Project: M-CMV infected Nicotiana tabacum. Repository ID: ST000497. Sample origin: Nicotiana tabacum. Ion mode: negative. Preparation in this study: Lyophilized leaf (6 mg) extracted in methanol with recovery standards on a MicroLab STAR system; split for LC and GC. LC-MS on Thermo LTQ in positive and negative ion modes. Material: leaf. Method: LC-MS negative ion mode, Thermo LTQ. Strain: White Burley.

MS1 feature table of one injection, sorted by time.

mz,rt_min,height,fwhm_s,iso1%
699.1,5.00,2.8e3,4,42
236.2,5.00,1.9e3,4,-
418.9,5.00,1.3e3,3,-
418.0,5.00,1.1e3,4,-
376.2,5.00,1.0e3,7,-
557.5,5.00,1.0e3,4,-
382.2,5.00,9.7e2,8,-
658.7,5.00,8.0e2,3,-
932.1,5.00,8.0e2,2,-
713.2,5.00,7.1e2,2,-
290.4,5.00,6.8e2,3,-
301.2,5.00,6.4e2,4,-
843.0,5.00,6.0e2,5,-
801.2,5.00,5.9e2,12,-
698.9,5.00,3.8e3,4,-
272.3,5.00,1.2e3,4,-
278.7,5.00,1.0e3,4,-
820.3,5.00,7.5e2,4,81
579.8,5.00,6.9e2,4,-
796.5,5.00,6.6e2,2,-
741.3,5.00,6.3e2,7,-
583.4,5.01,1.0e3,4,-
519.3,5.01,8.1e2,6,-
742.5,5.01,7.9e2,5,-
351.3,5.01,7.5e2,4,-
756.6,5.01,5.9e2,4,-
476.1,5.01,5.9e2,5,-
853.0,5.01,5.9e2,3,-
710.6,5.02,7.9e2,2,-
772.7,5.02,7.4e2,4,-
900.5,5.02,7.3e2,9,-
773.3,5.02,6.5e2,6,-
559.5,5.02,6.0e2,3,-
272.9,5.03,1.6e3,9,-
364.8,5.03,1.3e3,3,-
664.6,5.03,1.3e3,4,68
484.8,5.03,1.3e3,11,-
437.5,5.03,1.0e3,3,-
771.6,5.03,9.0e2,2,-
404.9,5.03,8.1e2,3,-
402.0,5.03,8.0e2,3,-
240.1,5.03,7.9e2,6,-
640.6,5.03,6.1e2,4,-
528.3,5.03,6.0e2,5,-
221.1,5.04,4.2e3,2,-
420.8,5.04,2.7e3,2,-
432.0,5.04,1.5e3,3,-
349.2,5.04,1.2e3,5,-
923.4,5.04,7.7e2,2,-
378.2,5.04,7.5e2,6,-
692.9,5.04,7.4e2,3,-
542.4,5.04,7.0e2,4,-
459.2,5.04,6.9e2,6,-
754.6,5.04,6.5e2,4,-
777.0,5.04,6.3e2,4,-
380.4,5.04,3.7e3,6,-
426.9,5.04,3.2e3,3,-
384.8,5.04,3.0e3,3,32
707.4,5.04,2.9e3,2,43
381.2,5.04,2.8e3,5,-
235.1,5.04,2.6e3,2,-
413.0,5.04,2.5e3,3,-
696.9,5.04,2.4e3,6,53
705.4,5.04,1.3e3,2,-
527.3,5.04,9.8e2,4,-
443.0,5.04,9.4e2,4,-
384.2,5.04,8.6e2,3,-
826.2,5.04,7.9e2,4,-
659.6,5.04,7.6e2,10,-
430.8,5.04,7.1e2,5,-
474.9,5.05,4.2e3,2,14
451.2,5.05,2.6e3,2,-
593.2,5.05,2.3e3,2,29
336.5,5.05,2.1e3,4,-
651.5,5.05,1.5e3,7,-
366.4,5.05,1.5e3,3,-
697.2,5.05,1.3e3,2,-
393.0,5.05,1.3e3,8,-
937.5,5.05,9.5e2,2,-
643.0,5.05,6.3e2,5,-
858.8,5.06,9.5e2,4,-
335.4,5.06,8.0e2,5,-
924.8,5.06,7.9e2,2,-
887.6,5.06,7.5e2,4,-
424.4,5.07,2.4e3,2,-
523.3,5.07,2.4e3,2,-
350.7,5.07,1.2e3,18,-
872.7,5.07,1.1e3,3,-
513.2,5.07,1.0e3,10,-
627.4,5.07,9.9e2,2,-
265.3,5.07,9.7e2,5,-
500.2,5.07,9.4e2,7,-
663.4,5.07,9.2e2,5,-
592.5,5.07,8.3e2,9,-
591.2,5.07,7.1e2,4,-
514.4,5.07,6.9e2,5,-
654.6,5.07,6.3e2,2,-
275.2,5.07,6.3e2,5,-
656.6,5.07,6.0e2,3,-
280.4,5.08,3.7e3,3,-
